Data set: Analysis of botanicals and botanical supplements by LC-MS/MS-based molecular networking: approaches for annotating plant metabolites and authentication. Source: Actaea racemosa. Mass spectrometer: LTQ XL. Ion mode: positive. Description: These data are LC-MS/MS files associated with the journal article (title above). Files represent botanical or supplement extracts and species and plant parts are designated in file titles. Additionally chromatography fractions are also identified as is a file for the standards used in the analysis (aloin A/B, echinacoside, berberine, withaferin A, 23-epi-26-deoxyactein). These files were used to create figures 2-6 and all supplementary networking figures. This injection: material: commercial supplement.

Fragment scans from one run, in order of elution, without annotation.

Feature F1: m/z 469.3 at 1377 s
BEGIN PEAKS
249.3 (5)
255.2 (7)
281.3 (4)
311.3 (11)
321.4 (5)
329.3 (5)
335.3 (9)
337.2 (4)
339.2 (10)
349.4 (5)
351.3 (4)
353.5 (8)
363.4 (7)
367.4 (4)
379.3 (4)
381.5 (9)
395.4 (10)
397.3 (8)
409.3 (8)
411.4 (6)
432.5 (9)
433.4 (25)
436.7 (8)
437.5 (11)
438.9 (6)
450.3 (27)
451.3 (100)
454.2 (8)
END PEAKS

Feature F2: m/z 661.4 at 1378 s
BEGIN PEAKS
255.3 (9)
273.2 (14)
353.3 (6)
357.5 (6)
379.2 (12)
381.3 (5)
395.8 (5)
397.4 (7)
415.4 (10)
432.9 (6)
433.5 (51)
451.5 (100)
469.3 (61)
475.5 (8)
529.3 (5)
547.3 (7)
571.3 (43)
573.3 (6)
583.4 (17)
585.5 (12)
600.7 (7)
601.4 (28)
602.4 (7)
603.5 (18)
625.5 (12)
630.6 (10)
642.5 (23)
643.6 (38)
END PEAKS

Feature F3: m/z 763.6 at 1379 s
BEGIN PEAKS
684.6 (19)
685.6 (6)
702.4 (63)
703.5 (19)
717.5 (4)
744.5 (100)
745.5 (31)
END PEAKS

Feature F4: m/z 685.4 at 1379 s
BEGIN PEAKS
607.4 (5)
612.6 (3)
613.5 (5)
623.6 (5)
624.6 (57)
625.5 (100)
626.5 (6)
627.5 (11)
666.5 (2)
667.5 (16)
685.6 (6)
END PEAKS

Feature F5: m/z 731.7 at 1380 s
BEGIN PEAKS
509.4 (6)
569.4 (4)
570.6 (4)
596.5 (4)
599.5 (6)
613.4 (5)
614.5 (4)
625.5 (9)
627.5 (28)
653.8 (6)
657.3 (6)
671.5 (100)
672.6 (30)
673.7 (3)
687.6 (7)
699.6 (10)
700.8 (20)
701.6 (65)
702.6 (29)
703.3 (5)
709.0 (3)
709.6 (7)
713.4 (8)
714.5 (5)
715.4 (3)
716.7 (8)
717.5 (6)
731.8 (6)
END PEAKS

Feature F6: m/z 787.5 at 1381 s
BEGIN PEAKS
613.4 (2)
667.5 (43)
668.5 (8)
669.5 (3)
701.5 (4)
709.7 (3)
727.5 (100)
728.5 (17)
769.5 (6)
END PEAKS

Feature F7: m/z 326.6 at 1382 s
BEGIN PEAKS
184.2 (5)
186.1 (100)
187.1 (12)
261.0 (5)
262.1 (3)
263.0 (5)
269.3 (2)
294.3 (4)
295.2 (2)
308.2 (4)
326.4 (22)
END PEAKS

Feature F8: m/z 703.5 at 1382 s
BEGIN PEAKS
433.4 (4)
451.4 (2)
493.4 (3)
510.5 (2)
625.5 (5)
642.4 (100)
643.5 (53)
645.5 (2)
685.5 (29)
END PEAKS

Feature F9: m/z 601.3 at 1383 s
BEGIN PEAKS
195.0 (5)
235.1 (4)
271.2 (4)
273.4 (6)
293.3 (5)
311.3 (4)
321.2 (14)
329.4 (4)
343.4 (4)
363.4 (7)
415.4 (7)
432.4 (5)
433.4 (27)
449.4 (4)
451.4 (100)
468.7 (6)
469.4 (78)
471.4 (28)
499.4 (3)
507.5 (4)
540.5 (4)
541.5 (5)
555.6 (4)
565.4 (10)
568.5 (8)
569.3 (4)
582.5 (4)
583.5 (99)
END PEAKS

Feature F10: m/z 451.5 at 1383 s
BEGIN PEAKS
225.3 (6)
237.2 (6)
239.2 (6)
253.2 (9)
255.3 (9)
293.3 (12)
295.3 (7)
311.3 (5)
313.4 (6)
319.4 (13)
321.3 (38)
323.4 (5)
337.4 (6)
349.3 (7)
351.3 (6)
363.3 (8)
365.2 (5)
369.3 (6)
375.3 (5)
377.3 (8)
381.4 (7)
391.3 (8)
393.3 (19)
395.2 (5)
405.4 (5)
415.4 (21)
419.4 (6)
433.3 (100)
END PEAKS

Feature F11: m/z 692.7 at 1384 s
BEGIN PEAKS
623.5 (5)
624.6 (6)
641.4 (39)
642.5 (11)
683.5 (100)
684.5 (29)
685.5 (2)
END PEAKS

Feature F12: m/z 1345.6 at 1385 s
BEGIN PEAKS
623.5 (53)
624.5 (46)
683.4 (98)
684.5 (100)
END PEAKS
